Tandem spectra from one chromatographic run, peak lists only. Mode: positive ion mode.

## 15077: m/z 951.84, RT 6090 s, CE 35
- Intense (>50%): 936.84
- Moderate (10-50%): 935.70 431.13 934.42
- Faint (<10%): 701.79 432.13 702.48

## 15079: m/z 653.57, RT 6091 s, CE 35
- Intense (>50%): 383.30 634.78 635.55
- Moderate (10-50%): 401.26 201.05 355.29 389.26 371.13 214.96 332.96

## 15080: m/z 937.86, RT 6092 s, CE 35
- Intense (>50%): 416.99 431.11
- Moderate (10-50%): 733.41 685.65 449.12 919.45 435.27 683.10
- Faint (<10%): 669.55 727.84

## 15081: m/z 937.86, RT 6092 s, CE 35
- Intense (>50%): 417.18
- Moderate (10-50%): 418.27 430.97 432.12 435.11
- Faint (<10%): 458.30 878.35 864.42 449.70 429.08

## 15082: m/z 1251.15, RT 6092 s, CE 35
- Intense (>50%): 1233.74 995.86
- Moderate (10-50%): 981.53 995.22 743.45 1251.42
- Faint (<10%): 1234.91 1013.18

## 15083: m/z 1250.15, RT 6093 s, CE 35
- Intense (>50%): 1233.78 995.66 981.57
- Moderate (10-50%): 743.44
- Faint (<10%): 729.04 997.57 1013.31 491.22 903.69

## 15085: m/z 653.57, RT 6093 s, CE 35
- Intense (>50%): 383.32 635.62 634.73
- Moderate (10-50%): 401.29 201.05 389.31 369.31 215.10 355.36 233.00

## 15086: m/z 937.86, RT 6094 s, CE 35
- Intense (>50%): 417.13
- Moderate (10-50%): 418.21 431.01 435.16 685.64 686.74 458.22
- Faint (<10%): 432.01 416.14 919.56

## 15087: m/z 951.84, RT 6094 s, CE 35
- Intense (>50%): 936.80
- Moderate (10-50%): 935.68 431.06 934.72
- Faint (<10%): 432.02 697.88 449.09 701.28 447.22 473.19

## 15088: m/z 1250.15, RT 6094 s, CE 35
- Intense (>50%): 1233.77 995.58
- Moderate (10-50%): 981.56 743.39
- Faint (<10%): 1234.87 1013.03

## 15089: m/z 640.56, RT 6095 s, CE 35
- Intense (>50%): 282.28 594.57 622.47 621.46
- Moderate (10-50%): 390.27 389.34 611.45 333.40 371.31 406.80

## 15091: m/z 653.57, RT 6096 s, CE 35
- Intense (>50%): 383.35 635.55 634.73
- Moderate (10-50%): 401.21 201.02 369.24 215.07 355.18 443.27 228.98

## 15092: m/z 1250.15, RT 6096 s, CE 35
- Intense (>50%): 1233.83
- Moderate (10-50%): 995.57 981.55 743.35
- Faint (<10%): 729.39

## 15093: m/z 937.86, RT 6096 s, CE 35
- Intense (>50%): 417.05
- Moderate (10-50%): 431.03 435.06 418.19 432.10 685.43 436.08
- Faint (<10%): 903.00 449.12 920.88

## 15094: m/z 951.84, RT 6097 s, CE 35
- Intense (>50%): 936.70
- Moderate (10-50%): 935.82 431.09
- Faint (<10%): 432.18 701.21 934.67 698.31 433.11 447.34 937.40

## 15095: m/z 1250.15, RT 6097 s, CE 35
- Intense (>50%): 1233.75 995.64
- Moderate (10-50%): 981.56 743.36 1250.20 729.34
- Faint (<10%): 1035.16 477.04 1220.97 997.76

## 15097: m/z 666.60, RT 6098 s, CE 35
- Intense (>50%): 650.53 311.31 601.25 619.37
- Moderate (10-50%): 282.61 310.39 312.32 390.31 626.42 622.52

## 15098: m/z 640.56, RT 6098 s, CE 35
- Intense (>50%): 282.30 594.69 622.53 621.62
- Moderate (10-50%): 389.30 390.36 371.25 612.57 611.50 333.46

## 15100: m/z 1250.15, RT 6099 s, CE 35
- Intense (>50%): 1233.82
- Moderate (10-50%): 995.58 981.81 981.15 743.51
- Faint (<10%): 997.66 1013.20 729.42 1233.21

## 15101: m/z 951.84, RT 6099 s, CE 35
- Intense (>50%): 937.84
- Moderate (10-50%): 937.08 432.18 702.40
- Faint (<10%): 935.78 433.10 430.99 449.22 461.30 703.47

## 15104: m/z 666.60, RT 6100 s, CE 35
- Intense (>50%): 650.66
- Moderate (10-50%): 311.29 619.16 283.50 651.36 389.79 622.73 312.40 649.62 249.18

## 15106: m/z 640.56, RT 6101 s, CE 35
- Intense (>50%): 594.66 622.50 282.28
- Moderate (10-50%): 621.50 389.27 390.23 611.44 388.50 371.32 406.83

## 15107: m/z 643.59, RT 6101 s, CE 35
- Intense (>50%): 627.32 337.47
- Moderate (10-50%): 335.30 628.28 578.41 336.41 595.91 609.65 611.53 557.65

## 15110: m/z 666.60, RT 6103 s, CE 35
- Intense (>50%): 650.46
- Moderate (10-50%): 651.39 619.28 311.33 310.36 622.37 637.27 407.03 312.36 389.81

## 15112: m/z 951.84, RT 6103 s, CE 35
- Intense (>50%): 937.81
- Moderate (10-50%): 936.73 431.96 431.09 702.37 699.52
- Faint (<10%): 433.07 907.74 450.88 550.30

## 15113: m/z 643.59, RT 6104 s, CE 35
- Intense (>50%): 627.41
- Moderate (10-50%): 628.35 463.08 336.27 587.39 445.42 599.11 357.11 609.48 504.80

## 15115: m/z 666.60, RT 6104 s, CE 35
- Intense (>50%): 648.30
- Moderate (10-50%): 311.25 617.35 649.33 610.17
- Faint (<10%): 592.42 631.23 599.60 625.64 589.61

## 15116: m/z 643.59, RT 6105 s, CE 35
- Intense (>50%): 335.37
- Moderate (10-50%): 336.42 625.42
- Faint (<10%): 597.35 607.40 308.35 392.66 626.36

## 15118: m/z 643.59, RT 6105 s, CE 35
- Intense (>50%): 627.45
- Moderate (10-50%): 337.48 336.49 335.42 583.50 628.34 365.41 587.69 524.69 599.92

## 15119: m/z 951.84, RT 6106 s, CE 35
- Intense (>50%): 937.92 937.22
- Moderate (10-50%): 934.21 936.02 671.48 702.13 432.08 473.23 430.99
- Faint (<10%): 908.27

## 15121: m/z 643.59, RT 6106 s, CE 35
- Intense (>50%): 335.40
- Moderate (10-50%): 336.28 625.57
- Faint (<10%): 597.42 308.42 337.20 643.38

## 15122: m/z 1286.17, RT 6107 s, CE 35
- Intense (>50%): 995.07 1040.68
- Moderate (10-50%): 998.42 1250.78 673.42 1269.82 525.64 933.49 881.12 989.65

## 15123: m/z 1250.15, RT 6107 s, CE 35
- Intense (>50%): 1234.77
- Moderate (10-50%): 996.57 982.53
- Faint (<10%): 995.72 744.31 743.45

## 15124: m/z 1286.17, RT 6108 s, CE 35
- Intense (>50%): 903.85
- Moderate (10-50%): 1032.96 543.34 1250.36 1160.82

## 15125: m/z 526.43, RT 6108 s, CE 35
- Intense (>50%): 508.99 327.20

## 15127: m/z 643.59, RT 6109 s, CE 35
- Intense (>50%): 335.33
- Moderate (10-50%): 336.46 625.48
- Faint (<10%): 597.64 564.99 371.10 372.26 607.36 338.01 309.44

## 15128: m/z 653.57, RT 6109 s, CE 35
- Intense (>50%): 383.28
- Moderate (10-50%): 384.38 636.56 201.02 635.80 369.33 401.19 214.98 402.30 219.05

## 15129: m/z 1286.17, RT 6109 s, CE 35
- Intense (>50%): 1212.66 1224.69 1034.38 1240.79
- Moderate (10-50%): 1128.14 653.48 988.03 600.34

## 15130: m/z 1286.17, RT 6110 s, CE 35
- Intense (>50%): 513.51 1268.12 1215.20 957.46 1205.79 887.68 1266.95
- Moderate (10-50%): 415.18 520.44 859.42

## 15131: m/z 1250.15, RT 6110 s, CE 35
- Intense (>50%): 1234.76 996.57
- Moderate (10-50%): 982.62
- Faint (<10%): 743.50 981.85 995.49 744.46 1235.82

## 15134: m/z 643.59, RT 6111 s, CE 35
- Intense (>50%): 336.40 335.47
- Moderate (10-50%): 626.52 627.42 337.44 341.31 371.14
- Faint (<10%): 577.36 373.71 613.13

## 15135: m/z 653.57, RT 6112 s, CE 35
- Intense (>50%): 383.21
- Moderate (10-50%): 401.24 636.55 384.28 201.03 355.40 635.64 215.13 389.26 369.17

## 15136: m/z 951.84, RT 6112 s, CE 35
- Intense (>50%): 935.86
- Moderate (10-50%): 431.13
- Faint (<10%): 951.69 701.40

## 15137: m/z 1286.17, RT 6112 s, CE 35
- Intense (>50%): 1017.94 1035.68 1267.54 721.21
- Moderate (10-50%): 592.98 837.75 1225.42 936.14 930.56 1268.17

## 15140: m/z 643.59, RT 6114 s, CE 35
- Intense (>50%): 335.40 336.45
- Moderate (10-50%): 627.27 626.18 341.37 608.29 337.28 563.79 319.52 265.45

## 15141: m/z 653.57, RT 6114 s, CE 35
- Intense (>50%): 383.21
- Moderate (10-50%): 401.12 384.28 636.56 200.95 635.52 215.00 355.20 333.38 369.22

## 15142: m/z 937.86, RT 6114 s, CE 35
- Intense (>50%): 417.16
- Moderate (10-50%): 430.98 685.43 449.04 435.30
- Faint (<10%): 451.32 433.27 849.97 431.80 938.06

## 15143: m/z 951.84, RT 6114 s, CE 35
- Intense (>50%): 935.78
- Moderate (10-50%): 431.13
- Faint (<10%): 701.48 951.80 433.11

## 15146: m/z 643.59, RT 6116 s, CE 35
- Intense (>50%): 336.38 626.57
- Moderate (10-50%): 335.36 337.38 309.42 308.34 341.50 598.43 627.24
- Faint (<10%): 396.99

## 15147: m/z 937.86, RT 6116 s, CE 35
- Intense (>50%): 417.14
- Moderate (10-50%): 431.12 937.76 891.02 669.07 435.21 685.62
- Faint (<10%): 449.24 701.28 458.25

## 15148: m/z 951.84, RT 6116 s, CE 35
- Intense (>50%): 935.93
- Moderate (10-50%): 935.33 431.10
- Faint (<10%): 701.49 683.58 697.65 951.87 884.42

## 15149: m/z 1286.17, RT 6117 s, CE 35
- Intense (>50%): 1107.86 1227.06 763.96 1269.14 633.48
- Moderate (10-50%): 1267.69 996.38 1073.68 723.73 574.60

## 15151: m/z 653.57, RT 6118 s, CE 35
- Intense (>50%): 383.23 635.58 634.78
- Moderate (10-50%): 401.14 201.03 355.16 215.13 389.24 341.29 369.26

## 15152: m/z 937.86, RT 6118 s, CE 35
- Intense (>50%): 417.16
- Moderate (10-50%): 431.12 435.16 937.64 449.01
- Faint (<10%): 685.72 807.60 857.75 344.91 684.52

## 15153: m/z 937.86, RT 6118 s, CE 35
- Intense (>50%): 417.17
- Moderate (10-50%): 431.13 418.12 685.62 429.30
- Faint (<10%): 669.25 686.63 449.03 435.03 902.12

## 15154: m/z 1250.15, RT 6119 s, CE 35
- Intense (>50%): 1233.77 995.61
- Moderate (10-50%): 981.50 743.40
- Faint (<10%): 1013.06

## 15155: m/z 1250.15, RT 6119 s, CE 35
- Intense (>50%): 1234.82
- Moderate (10-50%): 996.59 982.63 995.63
- Faint (<10%): 744.36 743.28 1014.28 981.63

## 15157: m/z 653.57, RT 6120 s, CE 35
- Intense (>50%): 383.23 634.85 635.63
- Moderate (10-50%): 201.06 400.90 355.27 215.06 389.27 219.06 401.54

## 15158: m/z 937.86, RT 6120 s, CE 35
- Intense (>50%): 417.10 431.12
- Moderate (10-50%): 418.20 685.48 435.16 432.15 449.11 472.19
- Faint (<10%): 920.48 436.02

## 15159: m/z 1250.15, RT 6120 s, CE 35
- Intense (>50%): 1233.72 995.68
- Moderate (10-50%): 981.70 743.52
- Faint (<10%): 729.47 1013.39 1250.48 491.24 759.46 981.08

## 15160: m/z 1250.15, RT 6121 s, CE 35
- Intense (>50%): 1233.76 995.58
- Moderate (10-50%): 981.56 743.43
- Faint (<10%): 1013.27

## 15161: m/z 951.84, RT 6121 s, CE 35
- Intense (>50%): 936.75
- Moderate (10-50%): 935.65 431.18
- Faint (<10%): 755.55 449.14 697.79

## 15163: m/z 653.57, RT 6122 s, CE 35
- Intense (>50%): 383.29 635.49 634.64
- Moderate (10-50%): 401.13 201.04 215.04 355.35 341.20 369.28 406.83

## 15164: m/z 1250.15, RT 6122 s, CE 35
- Intense (>50%): 1233.80 995.59
- Moderate (10-50%): 981.52 743.32 1233.18
- Faint (<10%): 1234.70 1013.07

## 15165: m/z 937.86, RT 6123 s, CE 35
- Intense (>50%): 417.15
- Moderate (10-50%): 431.06 418.22 431.91
- Faint (<10%): 435.05 685.44 450.00 415.29 433.09 449.06

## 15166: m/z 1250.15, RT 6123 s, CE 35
- Intense (>50%): 1233.85
- Moderate (10-50%): 981.58 995.68 743.49 1250.09 995.05
- Faint (<10%): 491.18 1013.66 1013.05 1035.75

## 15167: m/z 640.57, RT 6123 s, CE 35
- Intense (>50%): 282.20 594.58
- Moderate (10-50%): 622.50 389.25 621.43 333.43 390.30 406.98 611.54 612.66

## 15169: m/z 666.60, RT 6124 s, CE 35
- Intense (>50%): 650.44
- Moderate (10-50%): 311.30 622.57 283.37 651.59 577.21 390.24 601.36 637.46 312.87

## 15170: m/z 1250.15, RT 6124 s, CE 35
- Intense (>50%): 1234.01 995.71
- Moderate (10-50%): 981.57 1233.36
- Faint (<10%): 743.63 491.35 1250.02

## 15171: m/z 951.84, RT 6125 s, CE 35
- Intense (>50%): 936.82
- Moderate (10-50%): 935.82 431.07 701.38
- Faint (<10%): 432.91 933.93 447.08 934.63 685.16 449.26

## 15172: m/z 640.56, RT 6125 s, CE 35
- Intense (>50%): 282.29 594.55 622.48
- Moderate (10-50%): 389.32 621.55 333.45 390.34 371.17 611.48 612.34

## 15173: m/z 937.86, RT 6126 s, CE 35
- Intense (>50%): 417.08 418.18 432.19 433.31
- Moderate (10-50%): 431.05 434.45 921.79 419.25 459.46 686.42

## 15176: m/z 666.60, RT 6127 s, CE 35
- Intense (>50%): 650.45
- Moderate (10-50%): 310.61 283.37 601.53 311.42 622.65 619.29 389.63 636.41 416.12

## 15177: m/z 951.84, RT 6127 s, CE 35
- Intense (>50%): 936.85 936.16
- Moderate (10-50%): 431.06 701.54 934.65
- Faint (<10%): 702.53 683.60 570.35 520.82 432.02

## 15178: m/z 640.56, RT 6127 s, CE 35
- Intense (>50%): 282.20 594.54
- Moderate (10-50%): 622.47 621.46 389.21 390.32 612.54 371.33 372.31 611.61

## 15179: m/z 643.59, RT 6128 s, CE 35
- Intense (>50%): 627.55 336.46
- Moderate (10-50%): 628.48 335.39 293.56 337.31 557.44 609.69 295.30 310.42

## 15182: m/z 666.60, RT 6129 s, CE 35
- Intense (>50%): 650.48
- Moderate (10-50%): 619.40 311.43 622.78 310.22 587.26 633.20 283.43 480.83 614.48

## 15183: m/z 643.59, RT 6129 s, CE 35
- Intense (>50%): 627.51 628.30 337.37 609.59 336.42
- Moderate (10-50%): 373.71 515.28 561.75 338.42 441.20

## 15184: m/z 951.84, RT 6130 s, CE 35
- Intense (>50%): 937.81
- Moderate (10-50%): 936.79 935.87 432.14
- Faint (<10%): 699.08 435.14 430.92 907.92 417.11

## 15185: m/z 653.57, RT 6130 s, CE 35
- Intense (>50%): 637.31
- Moderate (10-50%): 384.25 385.24 383.33 402.27 389.23 370.49 606.35 403.19 356.15

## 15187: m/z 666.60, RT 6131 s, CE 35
- Intense (>50%): 648.27
- Moderate (10-50%): 311.36 610.23 635.18 617.41
- Faint (<10%): 649.31 592.46 599.23 501.12 620.40

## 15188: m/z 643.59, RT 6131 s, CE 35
- Intense (>50%): 335.35
- Moderate (10-50%): 336.44 625.38
- Faint (<10%): 597.32 573.07 607.34 626.37

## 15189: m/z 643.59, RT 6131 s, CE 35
- Intense (>50%): 627.46
- Moderate (10-50%): 335.41 336.28 337.41 445.28 595.95 599.24 628.20 571.59 289.53

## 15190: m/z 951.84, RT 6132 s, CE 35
- Intense (>50%): 937.61
- Faint (<10%): 434.77 433.19 935.76 702.53 450.82 756.09 432.02 703.54 893.81

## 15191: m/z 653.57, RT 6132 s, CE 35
- Intense (>50%): 384.30 637.49 383.30
- Moderate (10-50%): 385.29 200.99 636.56 389.27 370.31 402.20 401.27

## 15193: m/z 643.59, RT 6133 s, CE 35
- Intense (>50%): 335.40
- Moderate (10-50%): 336.49 625.39
- Faint (<10%): 308.39 282.48 643.79 597.67 594.30 309.43 626.36

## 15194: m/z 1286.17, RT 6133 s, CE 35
- Intense (>50%): 1052.60 1269.89 1012.90 1226.00 1035.72 1015.95 639.45 1249.90
- Moderate (10-50%): 1219.31 1235.21

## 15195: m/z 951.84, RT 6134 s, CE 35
- Intense (>50%): 937.86
- Moderate (10-50%): 936.64 431.17 702.30
- Faint (<10%): 427.15 433.18 703.44 935.36 685.29 309.40

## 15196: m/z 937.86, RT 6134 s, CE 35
- Intense (>50%): 417.19 418.13
- Moderate (10-50%): 431.19 433.09 432.10 686.54 436.07 429.16 341.98 419.19

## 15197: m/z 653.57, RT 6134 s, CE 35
- Intense (>50%): 384.20 637.51 385.30
- Moderate (10-50%): 382.94 636.60 402.23 401.20 201.03 355.32 342.30

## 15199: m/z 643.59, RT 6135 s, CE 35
- Intense (>50%): 335.42
- Moderate (10-50%): 336.35 625.44 308.41
- Faint (<10%): 301.19 572.98 283.43 594.30

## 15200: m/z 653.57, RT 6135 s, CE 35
- Intense (>50%): 383.23
- Moderate (10-50%): 401.25 384.37 636.66 201.01 355.27 215.00 333.29 635.59 402.27

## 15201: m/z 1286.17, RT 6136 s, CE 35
- Intense (>50%): 1286.22 985.66 1253.34 1267.31 491.24 1225.55 921.66 859.81 725.01 1025.85

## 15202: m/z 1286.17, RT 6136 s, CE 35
- Intense (>50%): 495.25 1269.86 605.18 607.66 597.96
- Moderate (10-50%): 876.69 984.28 944.92 1242.00 1269.07

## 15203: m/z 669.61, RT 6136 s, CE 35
- Intense (>50%): 651.42
- Moderate (10-50%): 623.66 637.58 311.41 602.42 283.34 652.66 625.38 606.55 391.00

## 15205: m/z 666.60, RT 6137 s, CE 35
- Intense (>50%): 649.45
- Moderate (10-50%): 311.35 312.32 389.30 600.35 650.62 407.03
- Faint (<10%): 635.55 429.81 607.33

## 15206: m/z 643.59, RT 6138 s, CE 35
- Intense (>50%): 335.36 336.43 626.50
- Moderate (10-50%): 337.57 627.41 613.36 341.33 577.22 421.38 309.26

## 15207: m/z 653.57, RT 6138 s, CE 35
- Intense (>50%): 383.25
- Moderate (10-50%): 401.24 384.26 636.68 201.05 389.28 355.26 215.03 369.25 635.63

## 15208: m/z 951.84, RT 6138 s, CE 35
- Intense (>50%): 935.78
- Moderate (10-50%): 431.14
- Faint (<10%): 697.38 700.95 448.96 683.06

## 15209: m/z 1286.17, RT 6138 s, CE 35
- Intense (>50%): 1063.81 1217.84 1251.29 941.31 1260.89 817.48 534.36 744.65
- Moderate (10-50%): 1268.01 542.22

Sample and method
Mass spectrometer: LTQ-FT (Thermo Fisher Scientific)
Sample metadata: blank or medium control
Data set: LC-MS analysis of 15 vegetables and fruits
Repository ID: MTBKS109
